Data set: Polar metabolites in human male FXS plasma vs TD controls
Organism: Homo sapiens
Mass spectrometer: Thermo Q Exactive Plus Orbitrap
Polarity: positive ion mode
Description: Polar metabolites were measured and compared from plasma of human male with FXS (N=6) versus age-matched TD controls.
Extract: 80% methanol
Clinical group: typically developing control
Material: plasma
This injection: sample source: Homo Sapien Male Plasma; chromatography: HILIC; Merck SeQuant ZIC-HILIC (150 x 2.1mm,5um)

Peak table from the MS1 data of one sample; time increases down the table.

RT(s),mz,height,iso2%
371,130.098,8.5e4,-
371,209.128,8.1e4,-
371,101.116,5.4e4,-
373,267.058,1.7e5,-
373,155.137,7.4e4,-
373,198.112,5.6e4,-
374,182.048,1.8e5,-
374,128.954,1.5e5,-
374,284.196,1.4e5,-
374,220.133,7.6e4,-
374,220.118,7.5e4,-
374,189.113,7.3e4,-
374,87.056,7.2e4,-
374,210.133,5.7e4,-
375,150.077,4.6e5,-
375,137.071,2.6e5,-
375,187.108,2.4e5,-
375,198.079,2.0e5,-
375,261.144,1.9e5,-
375,137.082,1.0e5,-
375,161.071,7.7e4,-
375,144.927,6.2e4,-
377,74.024,2.6e5,-
377,173.092,9.3e4,-
378,149.071,2.4e5,-
378,120.102,1.8e5,-
378,137.059,1.8e5,-
378,178.107,1.5e5,-
378,218.081,9.8e4,-
378,115.050,7.3e4,-
378,216.084,6.9e4,-
378,227.139,6.5e4,-
380,229.118,1.9e5,-
380,161.092,8.5e4,-
380,270.217,7.8e4,-
380,141.051,7.8e4,-
380,368.424,6.2e4,-
381,257.074,1.9e5,-
381,175.144,1.5e5,-
381,144.065,1.4e5,-
381,128.090,1.3e5,-
381,142.105,1.0e5,-
381,170.099,9.7e4,-
381,343.063,8.3e4,-
381,163.144,7.2e4,-
381,196.133,6.6e4,-
383,127.050,4.2e5,-
383,192.074,3.4e5,-
383,244.079,2.5e5,-
383,162.076,2.4e5,-
383,219.134,2.0e5,-
383,184.073,1.6e5,-
383,128.082,1.3e5,-
383,184.108,1.3e5,-
383,154.053,1.1e5,-
383,180.088,1.1e5,-
383,190.050,9.0e4,-
383,116.118,8.3e4,-
383,383.217,7.4e4,-
383,145.049,7.3e4,-
384,109.076,5.1e5,-
384,114.103,5.1e5,-
384,118.083,3.2e5,-
384,198.123,2.4e5,-
384,171.090,2.0e5,-
384,112.100,1.6e5,-
384,142.050,1.5e5,-
384,191.081,1.3e5,-
384,119.092,1.3e5,-
384,209.092,1.2e5,-
384,118.094,1.1e5,-
384,221.092,1.1e5,-
384,228.134,8.1e4,-
384,133.133,6.8e4,-
384,196.108,6.4e4,-
385,118.082,5.3e5,-
385,85.076,3.5e5,-
385,201.123,2.4e5,-
385,222.108,1.8e5,-
385,496.339,1.6e5,-
385,199.108,1.5e5,-
385,212.084,1.4e5,-
385,246.181,9.7e4,-
385,118.045,9.1e4,-
385,146.129,9.1e4,-
385,182.117,8.7e4,-
385,810.598,7.9e4,-
385,182.084,7.4e4,-
385,248.233,7.3e4,-
385,127.039,5.4e4,-
387,76.095,4.8e5,-
387,304.175,4.8e5,-
387,118.090,4.8e5,-
387,80.050,3.5e5,-
387,120.091,3.4e5,-
387,125.090,3.3e5,-
387,165.102,2.9e5,-
387,118.092,2.6e5,-
387,759.572,2.4e5,-
387,168.065,2.3e5,-
387,183.113,2.3e5,-
387,196.064,2.2e5,-
387,226.107,2.0e5,-
387,197.128,2.0e5,-
387,760.582,2.0e5,-
387,782.568,1.9e5,-
387,155.118,1.9e5,-
387,314.138,1.8e5,-
387,222.116,1.7e5,-
387,193.133,1.6e5,-
387,784.583,1.6e5,-
387,221.128,1.3e5,-
387,160.108,1.3e5,-
387,787.602,1.2e5,-
387,198.053,1.0e5,-
387,704.577,8.7e4,-
387,177.123,7.3e4,-
387,174.102,6.7e4,-
387,176.139,6.7e4,-
387,122.060,6.6e4,-
387,220.108,6.5e4,-
387,355.368,6.1e4,-
387,117.139,5.6e4,-
388,100.112,6.1e5,-
388,162.050,4.3e5,-
388,142.097,2.3e5,-
388,238.086,1.5e5,-
388,129.066,1.4e5,-
388,156.149,1.1e5,-
388,73.078,1.1e5,-
388,132.066,1.1e5,-
388,118.127,1.0e5,-
388,184.144,9.6e4,-
388,616.176,9.5e4,-
388,177.087,9.0e4,-
388,320.143,8.9e4,-
388,245.149,7.7e4,-
388,189.113,7.0e4,-
388,230.158,6.4e4,-
390,118.091,4.3e5,-
390,144.113,4.2e5,-
390,119.083,2.8e5,-
390,89.108,2.2e5,-
390,131.082,1.8e5,-
390,212.105,1.1e5,-
390,222.123,8.6e4,-
390,333.168,8.4e4,-
391,158.129,3.7e5,-
391,428.275,1.3e5,-
391,140.071,1.2e5,-
391,147.077,1.1e5,-
391,202.107,8.6e4,-
391,365.206,6.5e4,-
393,128.071,3.9e5,-
393,96.081,3.5e5,-
393,249.144,1.5e5,-
393,147.047,1.3e5,-
393,277.199,1.2e5,-
393,200.058,9.7e4,-
393,164.074,8.2e4,-
394,218.158,9.5e4,-
395,313.018,2.7e5,-
395,316.190,1.4e5,-
395,194.092,1.2e5,-
397,182.129,2.4e5,-
397,191.102,2.3e5,-
397,315.017,1.6e5,-
397,223.108,1.4e5,-
397,210.124,1.3e5,-
397,188.092,1.1e5,-
397,170.081,8.9e4,-
398,154.134,6.4e5,-
398,140.068,4.3e5,-
398,102.128,4.1e5,-
398,194.129,2.7e5,-
398,193.097,1.9e5,-
398,159.149,1.6e5,-
398,136.087,1.6e5,-
398,190.097,1.5e5,-
398,180.113,1.4e5,-
398,103.123,1.3e5,-
398,166.134,1.2e5,-
398,71.062,1.1e5,-
398,204.113,9.0e4,-
398,224.112,8.6e4,-
398,194.081,7.6e4,-
400,116.112,4.9e5,-
400,116.061,4.5e5,-
400,176.128,3.8e5,-
400,232.040,2.0e5,-
400,252.048,1.9e5,-
400,179.118,1.6e5,-
400,154.053,1.1e5,-
400,445.164,1.0e5,-
400,215.139,8.9e4,-
400,215.103,8.1e4,-
400,207.113,6.5e4,-
401,311.021,4.5e5,-
401,368.166,3.0e5,-
401,327.158,2.9e5,-
